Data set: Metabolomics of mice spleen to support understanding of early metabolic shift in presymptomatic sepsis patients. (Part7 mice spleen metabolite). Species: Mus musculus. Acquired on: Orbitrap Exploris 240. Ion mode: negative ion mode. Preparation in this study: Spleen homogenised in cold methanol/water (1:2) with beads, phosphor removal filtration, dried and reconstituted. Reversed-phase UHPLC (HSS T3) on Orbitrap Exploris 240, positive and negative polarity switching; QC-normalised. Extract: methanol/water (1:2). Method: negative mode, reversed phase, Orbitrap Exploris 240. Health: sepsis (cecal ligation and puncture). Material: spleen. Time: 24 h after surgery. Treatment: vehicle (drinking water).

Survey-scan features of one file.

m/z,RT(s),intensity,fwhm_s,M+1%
450.841,62,5.8e4,3,-
579.163,62,5.5e4,3,-
625.187,63,3.0e5,3,-
226.966,64,1.3e5,3,-
282.157,64,6.5e4,3,-
178.880,64,3.0e5,2,-
214.089,64,1.2e5,4,-
338.888,65,4.2e5,3,-
232.130,65,3.9e5,3,-
342.984,65,3.5e5,3,-
248.918,65,2.6e5,3,-
216.928,65,2.6e5,3,-
327.010,65,2.3e5,3,-
121.913,65,1.8e5,2,-
384.851,65,1.2e5,3,-
258.916,65,8.2e4,3,-
336.016,65,5.4e4,3,-
192.929,65,5.3e4,5,-
232.902,66,4.0e5,3,-
176.936,66,2.9e5,3,-
202.120,66,2.2e5,3,-
198.918,66,2.0e5,3,-
194.946,66,1.3e5,4,-
291.121,66,3.4e5,2,-
273.038,66,1.7e5,3,-
356.999,66,8.8e4,3,-
168.991,66,8.5e4,5,-
203.799,67,4.4e5,2,-
229.012,67,4.2e5,3,-
181.966,67,4.0e5,2,-
209.834,67,3.3e5,3,-
289.033,67,2.8e5,3,-
239.017,67,2.5e5,3,-
172.842,67,2.1e5,2,-
171.006,67,1.7e5,4,-
201.071,67,1.5e5,5,-
165.844,67,1.1e5,3,-
203.074,67,1.1e5,4,-
221.060,67,9.2e4,3,-
244.963,67,9.0e4,3,-
174.829,67,8.3e4,4,-
138.860,67,7.9e4,6,-
180.900,67,7.1e4,3,-
179.056,68,4.5e5,3,-
163.847,68,4.2e5,3,-
260.125,68,3.1e5,5,-
161.850,68,3.0e5,3,-
125.873,68,2.5e5,3,-
127.870,68,1.7e5,3,-
221.984,68,1.4e5,3,-
191.995,68,1.1e5,3,-
129.019,68,4.3e5,5,-
193.035,68,3.4e5,5,-
113.036,68,3.3e5,3,-
235.850,68,2.8e5,2,-
273.824,68,2.7e5,2,-
115.004,68,2.6e5,4,-
271.827,68,2.6e5,2,-
87.009,68,2.2e5,5,-
79.957,68,2.2e5,3,-
255.822,68,2.1e5,2,-
125.007,68,2.1e5,2,-
114.020,68,1.9e5,3,-
218.035,68,1.7e5,4,-
257.819,68,1.7e5,3,-
237.847,68,1.6e5,2,-
254.034,68,1.3e5,3,-
215.869,68,1.0e5,4,-
85.029,68,7.0e4,5,-
432.088,69,3.8e5,3,-
273.157,69,2.8e5,3,-
111.009,69,2.3e5,5,-
269.938,69,1.9e5,3,-
209.030,69,1.8e5,4,-
300.049,69,1.4e5,4,-
242.115,69,1.4e5,3,-
178.815,69,1.2e5,3,-
99.009,69,9.7e4,5,-
223.932,69,9.6e4,3,-
180.813,69,8.6e4,3,-
294.051,69,7.9e4,3,-
155.937,69,5.5e4,7,-
217.865,69,5.4e4,3,-
186.934,70,4.7e5,3,-
189.940,70,4.2e5,5,-
141.936,70,3.8e5,4,-
246.146,70,2.8e5,4,-
142.944,70,2.6e5,4,-
181.029,70,2.4e5,3,-
221.926,70,1.6e5,4,-
96.960,70,1.6e5,7,-
158.931,70,1.4e5,5,-
272.958,70,1.4e5,3,-
362.875,70,1.1e5,8,-
85.947,70,1.1e5,4,-
267.072,70,1.0e5,3,-
108.012,70,9.7e4,3,-
310.941,70,9.3e4,4,-
144.952,70,8.9e4,5,-
233.971,70,8.1e4,3,-
203.937,70,7.7e4,5,-
168.981,70,7.7e4,3,-
239.034,70,6.6e4,3,-
113.942,70,5.5e4,3,-
166.018,70,3.1e5,3,-
129.936,70,2.4e5,7,-
245.089,70,1.6e5,3,-
133.014,70,1.0e5,6,-
299.919,70,8.2e4,7,-
248.922,71,1.5e5,2,-
248.107,71,1.2e5,3,-
285.990,71,1.1e5,3,-
211.084,71,1.1e5,3,-
238.050,71,1.0e5,3,-
258.979,72,4.2e5,3,-
127.051,72,3.1e5,3,-
226.039,72,1.1e5,3,-
255.110,72,3.1e5,3,-
156.078,72,1.9e5,3,-
298.114,72,1.7e5,3,-
101.072,72,1.7e5,3,-
355.136,72,1.6e5,2,-
124.991,72,1.6e5,3,-
184.073,72,1.5e5,3,-
316.001,72,1.4e5,3,-
163.025,72,1.4e5,4,-
113.072,72,1.1e5,3,-
174.102,72,9.7e4,3,-
273.030,72,7.6e4,3,-
151.077,73,3.5e5,3,-
217.048,73,2.0e5,5,-
282.121,73,1.4e5,3,-
103.004,73,1.1e5,5,-
242.052,73,1.1e5,5,-
154.015,73,1.1e5,4,-
133.014,73,9.6e4,3,-
75.009,73,8.8e4,7,-
330.178,73,7.2e4,3,-
251.079,73,5.9e4,3,-
286.974,74,4.0e5,3,10
245.971,74,3.1e5,3,-
347.018,74,2.6e5,3,-
403.149,74,2.6e5,3,-
353.089,74,2.2e5,2,-
363.122,74,2.0e5,3,-
152.996,74,1.4e5,3,-
147.043,74,1.0e5,2,-
181.072,74,9.7e4,5,-
352.093,74,8.1e4,2,-
315.081,74,7.3e4,3,-
319.985,74,7.2e4,3,-
200.973,74,5.7e4,3,-
323.079,74,3.9e5,3,13
383.100,74,3.2e5,3,-
366.109,74,3.1e5,4,-
259.105,74,2.8e5,5,10
253.050,74,1.3e5,3,-
161.046,74,1.3e5,7,-
346.010,74,1.2e5,3,-
322.083,74,1.2e5,2,-
369.122,74,9.8e4,3,-
94.981,74,8.1e4,2,-
268.105,74,7.7e4,4,-
260.136,75,3.6e5,4,11
224.804,75,1.3e5,3,-
235.942,75,1.3e5,4,-
226.801,75,7.4e4,3,-
237.939,75,5.2e4,5,-
333.178,75,4.7e5,3,16
229.047,75,4.6e5,3,-
275.054,75,2.5e5,3,-
427.127,75,1.5e5,3,-
283.105,75,1.1e5,3,-
239.077,75,8.7e4,3,-
288.131,75,7.9e4,2,-
277.051,75,7.9e4,3,-
339.110,75,6.5e4,3,-
260.941,75,6.5e4,2,-
353.070,75,6.0e4,5,-
139.984,75,5.6e4,3,-
120.012,76,4.4e5,3,-
247.040,76,4.1e5,4,9
397.116,76,4.0e5,3,16
300.076,76,2.3e5,3,-
415.157,76,1.5e5,3,-
385.146,76,1.1e5,3,-
396.120,76,9.0e4,3,-
149.046,76,7.9e4,11,-
118.993,76,6.1e4,22,-
308.099,77,3.6e5,3,16
119.035,77,3.6e5,3,-
194.103,77,3.5e5,3,-
230.126,77,2.7e5,3,-
101.024,77,2.4e5,7,-
71.014,77,1.7e5,7,-
88.040,77,1.2e5,3,-
287.148,77,1.1e5,3,-
256.050,77,9.7e4,6,-
143.035,77,6.4e4,6,-
155.874,77,2.8e5,4,-
